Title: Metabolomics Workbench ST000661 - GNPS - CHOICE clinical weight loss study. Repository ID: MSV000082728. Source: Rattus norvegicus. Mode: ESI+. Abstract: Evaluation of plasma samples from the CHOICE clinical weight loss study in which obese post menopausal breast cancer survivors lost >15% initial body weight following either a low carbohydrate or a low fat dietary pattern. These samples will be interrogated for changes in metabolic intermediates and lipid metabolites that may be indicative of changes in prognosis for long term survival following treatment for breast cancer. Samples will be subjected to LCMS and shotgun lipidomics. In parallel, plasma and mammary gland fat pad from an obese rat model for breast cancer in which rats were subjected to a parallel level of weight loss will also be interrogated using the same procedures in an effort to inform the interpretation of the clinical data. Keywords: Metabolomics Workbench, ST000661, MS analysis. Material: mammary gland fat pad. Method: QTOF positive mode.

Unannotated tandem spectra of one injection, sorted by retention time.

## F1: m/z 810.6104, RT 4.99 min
810.602 : 100; 792.593 : 19; 775.574 : 16; 184.073 : 12; 625.514 : 10;
537.344 : 9; 605.475 : 7; 483.370 : 4; 293.211 : 4; 793.579 : 3;
616.167 : 3; 808.037 : 3; 519.329 : 3; 341.304 : 2; 227.132 : 2;
587.466 : 1; 669.537 : 1; 467.383 : 1; 624.502 : 1; 757.566 : 1;
750.469 : 1; 605.503 : 1

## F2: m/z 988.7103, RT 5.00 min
988.705 : 100; 643.459 : 13; 919.670 : 8; 659.455 : 7; 293.210 : 7;
935.654 : 6; 627.465 : 5; 835.573 : 3; 953.668 : 3; 917.640 : 3;
505.356 : 2; 937.678 : 2; 970.718 : 2; 277.215 : 2; 900.598 : 2;
970.680 : 2; 661.451 : 2; 543.372 : 2; 797.547 : 2; 367.246 : 2;
821.606 : 2; 521.345 : 1; 521.379 : 1; 853.581 : 1; 815.567 : 1;
711.475 : 1; 351.255 : 1; 625.445 : 1; 952.727 : 1; 901.666 : 1;
559.357 : 1; 681.422 : 1; 645.469 : 1; 275.200 : 1; 865.616 : 1;
836.588 : 1

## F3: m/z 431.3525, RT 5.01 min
237.083 : 100; 431.352 : 81; 195.035 : 74; 116.968 : 27; 167.071 : 9;
134.980 : 6; 181.087 : 5; 385.351 : 5; 413.343 : 5; 389.338 : 4

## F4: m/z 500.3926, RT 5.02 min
500.399 : 100; 465.380 : 58; 363.345 : 17; 337.272 : 16; 202.152 : 16;
272.244 : 15; 201.149 : 13; 338.276 : 12; 133.100 : 8; 57.082 : 5

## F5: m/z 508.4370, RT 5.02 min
508.436 : 100; 445.372 : 11; 463.383 : 9; 463.368 : 9; 490.316 : 7;
314.339 : 2; 59.063 : 2; 177.096 : 2; 236.025 : 2; 448.371 : 2;
445.390 : 2; 151.078 : 2; 337.293 : 2; 125.059 : 1; 254.246 : 1;
195.037 : 1; 179.072 : 1; 173.092 : 1; 137.060 : 1

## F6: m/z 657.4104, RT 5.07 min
195.036 : 100; 616.151 : 21; 467.369 : 7

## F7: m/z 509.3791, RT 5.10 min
337.279 : 100; 448.993 : 69; 491.291 : 31; 405.333 : 29; 491.374 : 19;
467.340 : 12; 464.387 : 12; 123.118 : 9; 116.963 : 9; 161.125 : 7;
207.210 : 4

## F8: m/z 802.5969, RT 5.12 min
802.592 : 100; 784.585 : 55; 184.074 : 17; 608.466 : 6

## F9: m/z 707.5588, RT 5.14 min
707.562 : 100; 184.076 : 21; 493.391 : 11; 59.066 : 8; 409.261 : 7;
690.463 : 6; 467.379 : 5; 672.516 : 5; 383.246 : 4; 380.293 : 4;
356.068 : 3; 195.031 : 3; 661.544 : 1; 647.510 : 1; 514.463 : 1;
410.277 : 1

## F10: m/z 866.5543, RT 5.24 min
866.559 : 100; 627.537 : 49; 599.509 : 5; 580.326 : 4; 341.305 : 4;
848.584 : 3; 184.072 : 3; 313.272 : 3; 361.272 : 2

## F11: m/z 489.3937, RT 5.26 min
489.398 : 100; 429.379 : 21; 447.370 : 14; 447.344 : 8; 121.105 : 5;
135.119 : 4; 421.805 : 4; 137.095 : 3; 429.347 : 3; 81.073 : 3;
233.163 : 3; 191.145 : 3; 139.041 : 2; 447.386 : 2; 245.229 : 2;
433.363 : 2; 227.171 : 2; 93.071 : 2; 131.092 : 2; 177.092 : 2;
177.132 : 2; 109.102 : 2; 261.220 : 2; 161.134 : 1; 59.063 : 1;
59.072 : 1; 229.149 : 1; 95.088 : 1; 201.132 : 1; 85.068 : 1;
173.131 : 1

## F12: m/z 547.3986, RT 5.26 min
547.399 : 100; 210.185 : 80; 427.354 : 71; 445.368 : 41; 427.006 : 17;
175.073 : 13; 227.214 : 12; 409.349 : 10; 163.075 : 8; 529.401 : 8;
487.382 : 7; 427.027 : 7; 177.086 : 7; 177.097 : 7; 165.091 : 6;
165.107 : 6; 324.902 : 6; 181.049 : 4; 530.529 : 4; 123.116 : 4;
487.366 : 4; 487.408 : 4; 203.109 : 4

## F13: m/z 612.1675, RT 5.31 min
355.070 : 100; 281.051 : 96; 297.082 : 56; 612.164 : 47; 223.063 : 32;
595.138 : 19; 299.062 : 16; 207.031 : 12; 266.998 : 8; 371.104 : 7;
373.082 : 7; 265.020 : 4

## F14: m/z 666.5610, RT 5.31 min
531.405 : 100; 615.498 : 56; 491.373 : 36; 631.493 : 32; 337.275 : 26;
613.484 : 11; 339.290 : 9; 335.259 : 9; 597.491 : 9; 293.212 : 7;
648.516 : 7; 367.248 : 6; 351.254 : 6; 261.222 : 4

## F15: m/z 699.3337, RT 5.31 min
195.036 : 100; 573.504 : 21; 505.388 : 16; 535.008 : 12; 339.302 : 10;
337.266 : 10; 116.967 : 9; 345.246 : 6

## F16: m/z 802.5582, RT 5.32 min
784.581 : 100; 184.073 : 96; 617.514 : 12; 643.523 : 11; 185.078 : 11;
577.515 : 10; 767.555 : 8; 538.298 : 7; 784.639 : 7; 607.514 : 6;
800.028 : 6; 561.450 : 6; 684.428 : 5; 784.525 : 5; 768.544 : 5;
766.555 : 5; 342.310 : 5

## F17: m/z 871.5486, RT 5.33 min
387.290 : 100; 871.557 : 89; 853.545 : 14; 835.530 : 5; 853.613 : 5;
699.531 : 4

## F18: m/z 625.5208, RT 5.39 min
625.521 : 100; 195.036 : 92; 339.290 : 16; 116.968 : 8; 431.353 : 4

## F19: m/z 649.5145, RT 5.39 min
649.520 : 100; 631.497 : 25; 455.336 : 12; 195.036 : 9; 293.212 : 9;
454.343 : 7; 614.481 : 7; 367.245 : 4; 492.382 : 4; 532.393 : 4;
337.273 : 3; 339.288 : 3; 187.035 : 3; 351.258 : 2; 453.338 : 2;
277.220 : 2; 355.279 : 2; 188.038 : 2; 455.374 : 2; 189.038 : 1;
131.086 : 1

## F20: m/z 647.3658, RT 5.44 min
453.334 : 100; 647.366 : 61; 187.035 : 16; 453.391 : 7; 217.019 : 5;
451.893 : 4; 429.087 : 4

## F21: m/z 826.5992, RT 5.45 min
826.592 : 100; 808.589 : 28; 184.073 : 15; 601.520 : 11; 767.468 : 2;
641.517 : 2; 643.471 : 2; 653.543 : 1

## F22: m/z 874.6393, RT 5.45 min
874.628 : 100; 389.304 : 19; 390.310 : 18; 387.290 : 18; 388.292 : 16;
614.525 : 8; 702.557 : 8; 856.638 : 8; 839.603 : 8; 507.222 : 5;
856.556 : 4; 625.526 : 4; 786.506 : 4; 622.420 : 4; 184.074 : 3;
668.431 : 3; 757.563 : 3; 840.628 : 3; 814.564 : 3; 871.889 : 3;
856.599 : 2; 718.561 : 2; 614.557 : 2; 277.225 : 2; 601.515 : 2;
625.505 : 2; 631.508 : 2; 547.401 : 2; 613.512 : 2; 625.558 : 2;
615.495 : 2; 546.395 : 2; 601.537 : 2; 756.543 : 1; 293.212 : 1;
659.456 : 1

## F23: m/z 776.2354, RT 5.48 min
371.102 : 100; 776.234 : 99; 355.071 : 93; 445.121 : 59; 429.089 : 56;
281.052 : 44; 503.109 : 40; 341.019 : 39; 741.196 : 38; 297.083 : 17;
267.000 : 17; 223.063 : 17; 519.139 : 16; 415.037 : 8; 389.112 : 8;
207.032 : 5

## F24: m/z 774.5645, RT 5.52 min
774.564 : 100; 184.073 : 26; 602.521 : 17; 575.508 : 4; 601.520 : 3;
756.548 : 2; 754.531 : 1; 772.106 : 1

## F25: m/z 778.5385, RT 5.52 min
778.536 : 100; 373.101 : 93; 355.071 : 93; 743.195 : 92; 371.102 : 86;
357.069 : 84; 447.119 : 67; 431.088 : 57; 505.107 : 52; 372.103 : 52;
281.051 : 50; 356.071 : 50; 445.121 : 40; 341.018 : 36; 429.091 : 36;
343.017 : 33; 283.049 : 31; 446.122 : 26; 266.999 : 25; 430.090 : 24;
223.064 : 23; 282.053 : 21; 342.020 : 21; 184.073 : 20; 297.083 : 20;
503.108 : 18; 521.139 : 17; 504.111 : 14; 299.080 : 14; 268.998 : 13;
417.037 : 9; 207.034 : 8; 298.082 : 8; 268.000 : 8; 225.061 : 7;
391.111 : 7

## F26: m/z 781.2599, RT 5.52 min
746.202 : 100; 358.068 : 80; 373.102 : 69; 374.101 : 68; 343.017 : 67;
448.121 : 62; 357.070 : 60; 184.073 : 51; 355.068 : 45; 356.073 : 41;
432.088 : 41; 372.102 : 39; 359.067 : 38; 433.090 : 37; 447.123 : 36;
283.050 : 31; 506.111 : 29; 449.121 : 27; 450.116 : 26; 431.086 : 24;
282.050 : 24; 507.109 : 23; 281.054 : 22; 375.095 : 22; 344.018 : 21;
268.995 : 20; 376.099 : 20; 371.101 : 20; 284.049 : 20; 360.070 : 18;
375.111 : 18; 434.086 : 18; 342.017 : 17; 285.046 : 17; 430.083 : 16;
505.103 : 15

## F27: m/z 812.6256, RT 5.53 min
627.527 : 100; 754.540 : 86; 626.523 : 33; 184.074 : 17; 625.522 : 13;
552.508 : 5; 794.591 : 5

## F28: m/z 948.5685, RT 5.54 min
754.539 : 100; 948.572 : 28; 184.073 : 11

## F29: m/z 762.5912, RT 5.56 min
621.487 : 100; 577.510 : 62; 762.597 : 23; 184.074 : 19; 576.512 : 10;
575.506 : 8; 335.260 : 6; 704.514 : 4

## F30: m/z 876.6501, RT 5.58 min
876.652 : 100; 599.505 : 11; 841.626 : 10; 389.306 : 10; 615.493 : 9;
858.633 : 8; 559.374 : 7; 547.401 : 6; 717.498 : 6; 631.497 : 5;
390.306 : 5; 549.412 : 5; 614.522 : 5; 577.377 : 5; 616.538 : 4;
615.523 : 4; 859.544 : 4; 816.509 : 3; 559.355 : 3; 823.597 : 3;
575.516 : 3; 817.451 : 3; 569.387 : 3; 823.623 : 3; 293.211 : 2;
858.572 : 2; 491.367 : 2; 631.528 : 2; 858.687 : 2; 704.570 : 2;
816.627 : 2; 693.481 : 2; 583.525 : 2; 840.634 : 2; 818.553 : 2;
531.416 : 2

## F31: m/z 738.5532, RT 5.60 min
597.490 : 100; 375.254 : 13; 184.073 : 6

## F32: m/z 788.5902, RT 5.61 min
603.527 : 100; 730.541 : 45; 602.523 : 23; 601.521 : 12; 184.074 : 9

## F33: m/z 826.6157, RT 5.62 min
808.589 : 100; 184.073 : 67; 653.551 : 12; 339.290 : 8; 340.294 : 6;
390.311 : 6; 389.305 : 6; 626.527 : 5; 643.473 : 5

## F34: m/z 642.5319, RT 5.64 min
507.405 : 100; 642.529 : 38; 313.274 : 23; 591.500 : 19; 467.376 : 13;
573.487 : 12; 335.260 : 11; 589.484 : 8; 351.255 : 6; 261.223 : 6;
624.517 : 5; 243.212 : 4

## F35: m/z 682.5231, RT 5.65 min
682.531 : 100; 409.259 : 48; 293.213 : 44; 605.480 : 33; 577.447 : 29;
437.297 : 24; 665.503 : 20; 355.286 : 18; 393.268 : 17; 547.471 : 14;
631.497 : 13; 353.267 : 12; 664.529 : 10; 385.263 : 10; 313.275 : 8;
559.440 : 7; 664.513 : 7; 587.481 : 7; 285.247 : 7; 239.240 : 7;
647.502 : 6; 277.216 : 6; 275.203 : 6; 605.512 : 6; 263.246 : 5;
361.272 : 5; 647.520 : 4; 587.471 : 4; 571.479 : 4; 547.423 : 4;
510.435 : 4; 264.278 : 4; 463.337 : 4; 161.136 : 3; 261.235 : 3;
429.379 : 2

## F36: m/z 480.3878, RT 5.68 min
420.355 : 100; 364.330 : 50; 155.071 : 49; 462.367 : 46; 434.372 : 45;
125.061 : 34; 445.371 : 34; 392.355 : 33; 438.367 : 32; 173.080 : 31;
403.360 : 26; 156.074 : 22; 127.076 : 20; 419.353 : 19; 463.370 : 16;
174.084 : 16; 444.352 : 14; 137.060 : 13; 417.375 : 13; 308.305 : 12;
463.390 : 12; 177.093 : 11; 385.345 : 11; 167.070 : 10; 402.359 : 9;
149.132 : 9; 427.357 : 9; 374.352 : 8; 460.906 : 8; 433.369 : 8;
294.220 : 7; 402.348 : 7; 128.077 : 7; 183.064 : 7; 308.264 : 6;
307.305 : 6

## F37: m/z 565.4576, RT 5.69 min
565.463 : 100; 489.397 : 99; 59.064 : 37; 371.056 : 29; 429.376 : 27;
195.038 : 9; 311.003 : 8; 371.081 : 6; 401.381 : 6

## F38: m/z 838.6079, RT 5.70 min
780.555 : 100; 653.543 : 31; 578.524 : 28; 184.074 : 17; 697.513 : 7;
577.521 : 6; 493.392 : 5; 652.536 : 5; 663.488 : 4; 651.545 : 4

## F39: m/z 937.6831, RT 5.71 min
937.673 : 100; 919.676 : 18; 919.650 : 10; 184.075 : 9; 577.519 : 7;
643.454 : 6; 854.572 : 5; 277.219 : 3; 643.490 : 3; 854.536 : 3;
627.457 : 2; 601.504 : 2; 855.541 : 2; 627.534 : 2; 877.500 : 2;
720.461 : 2; 641.456 : 2; 629.483 : 2; 339.297 : 1; 919.725 : 1;
215.166 : 1; 837.597 : 1; 779.531 : 1; 674.432 : 1; 656.424 : 1;
920.682 : 1; 341.312 : 1; 293.210 : 1; 655.573 : 1; 573.502 : 1

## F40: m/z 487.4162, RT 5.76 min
487.418 : 100; 427.360 : 65; 165.090 : 56; 203.105 : 30; 177.092 : 15;
151.076 : 14; 179.067 : 12; 445.369 : 12; 191.107 : 10; 175.075 : 8;
231.137 : 7; 217.121 : 5; 188.081 : 5; 167.069 : 5; 83.093 : 4;
135.090 : 4; 205.125 : 4
